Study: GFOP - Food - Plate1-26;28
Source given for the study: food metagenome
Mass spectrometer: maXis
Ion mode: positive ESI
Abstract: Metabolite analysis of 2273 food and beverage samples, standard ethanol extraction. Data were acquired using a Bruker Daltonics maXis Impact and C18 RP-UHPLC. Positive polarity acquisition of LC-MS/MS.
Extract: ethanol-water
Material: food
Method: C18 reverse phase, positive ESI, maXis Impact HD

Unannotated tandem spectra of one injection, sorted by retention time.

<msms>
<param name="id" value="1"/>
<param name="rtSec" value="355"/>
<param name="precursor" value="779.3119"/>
<MZ>115.0384 127.0382 133.0478 159.0613 161.0574 161.0947 175.0725 187.0580 241.0662 243.1028 245.1143 259.0816 277.0901 339.1557 353.1312 381.1736 383.1829 385.1996 399.1815 417.1876 445.1792 453.1886 503.2267</MZ>
<abundance>232 327 999 90 254 61 96 97 55 54 51 175 66 77 65 72 108 72 125 69 50 61 197</abundance>
</msms>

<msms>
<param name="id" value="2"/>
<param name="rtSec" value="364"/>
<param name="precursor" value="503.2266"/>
<MZ>95.0130 133.0645 135.0769 149.0939 161.0581 161.0944 162.0607 175.0751 187.0729 189.0889 199.1151 201.0877 227.1071 265.1204 279.1379 291.1357 307.1307 309.1467 321.1486 339.1572 357.2027 367.1915 381.1712 383.1838 385.2060 399.1789 457.2246 503.2255</MZ>
<abundance>148 100 82 80 999 108 145 133 60 83 89 71 67 71 92 61 79 144 76 68 79 62 136 114 148 249 68 147</abundance>
</msms>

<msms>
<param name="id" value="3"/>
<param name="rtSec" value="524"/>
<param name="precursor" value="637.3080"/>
<MZ>337.0218 393.0857 394.0862 469.1174 525.1771 526.1890 581.2411 582.2481 583.2485 637.3041</MZ>
<abundance>355 442 88 67 351 98 999 351 96 475</abundance>
</msms>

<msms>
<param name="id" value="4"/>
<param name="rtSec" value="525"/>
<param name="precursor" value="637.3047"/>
<MZ>83.0475 147.1158 148.1175 189.1581 239.0445 295.1131 337.0230 338.0250 339.0270 355.0318 393.0847 394.0870 395.0862 411.0948 449.1509 469.1145 470.1241 525.1793 526.1818 527.1890 539.3712 581.2436 582.2448 583.2502 637.3031</MZ>
<abundance>11 60 13 18 50 16 211 12 15 19 355 53 12 11 10 61 12 315 87 21 10 999 307 55 378</abundance>
</msms>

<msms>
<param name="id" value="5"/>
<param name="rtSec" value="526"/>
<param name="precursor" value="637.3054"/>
<MZ>133.1000 147.1147 148.1208 189.1619 227.0466 239.0450 260.9907 283.1082 295.1068 337.0232 338.0253 351.1699 355.0296 393.0863 394.0868 449.1473 469.1168 470.1219 525.1789 526.1802 527.1912 581.2422 582.2455 583.2484 637.3058</MZ>
<abundance>13 78 19 12 14 50 14 10 22 309 44 12 13 416 50 14 42 18 294 90 25 999 334 60 357</abundance>
</msms>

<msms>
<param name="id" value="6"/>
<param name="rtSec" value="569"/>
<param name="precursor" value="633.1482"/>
<MZ>223.0633 225.0574 287.0034 299.0640 301.0561 355.0714 356.0718 357.0636 633.1511</MZ>
<abundance>118 65 75 53 60 94 69 203 999</abundance>
</msms>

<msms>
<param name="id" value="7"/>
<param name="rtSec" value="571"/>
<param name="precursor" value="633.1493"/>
<MZ>223.0609 224.0607 225.0387 226.0432 283.0474 285.0045 287.0101 299.0606 300.0613 301.0595 355.0731 356.0747 357.0682 358.0755 359.0601 361.0222 373.1017 633.1489</MZ>
<abundance>117 64 42 32 38 71 51 83 83 92 90 78 186 32 29 44 35 999</abundance>
</msms>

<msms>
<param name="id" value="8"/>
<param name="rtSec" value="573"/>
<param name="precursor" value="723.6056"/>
<MZ>148.9947 723.6016</MZ>
<abundance>8 999</abundance>
</msms>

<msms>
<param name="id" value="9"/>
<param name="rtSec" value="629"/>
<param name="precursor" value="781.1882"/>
<MZ>73.0472 168.0516 184.0704 223.0623 224.0662 281.0470 285.0090 286.0068 299.0609 300.0635 301.0550 302.0569 355.0685 356.0706 357.0670 358.0609 359.0313 360.0283 361.0273 372.0976 373.0923 429.0863 430.0866 431.0837 781.1861</MZ>
<abundance>28 35 55 89 34 26 67 31 93 114 71 27 127 148 221 64 72 31 53 33 44 28 27 52 999</abundance>
</msms>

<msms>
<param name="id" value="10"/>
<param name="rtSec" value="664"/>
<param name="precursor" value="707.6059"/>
<MZ>578.5240 705.5815 707.6071</MZ>
<abundance>11 17 999</abundance>
</msms>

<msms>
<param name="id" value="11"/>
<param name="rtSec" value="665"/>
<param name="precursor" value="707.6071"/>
<MZ>578.5211 705.5912 707.6056</MZ>
<abundance>25 116 999</abundance>
</msms>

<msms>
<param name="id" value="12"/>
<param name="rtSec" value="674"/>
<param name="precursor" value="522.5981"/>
<MZ>298.3448 522.5974</MZ>
<abundance>43 999</abundance>
</msms>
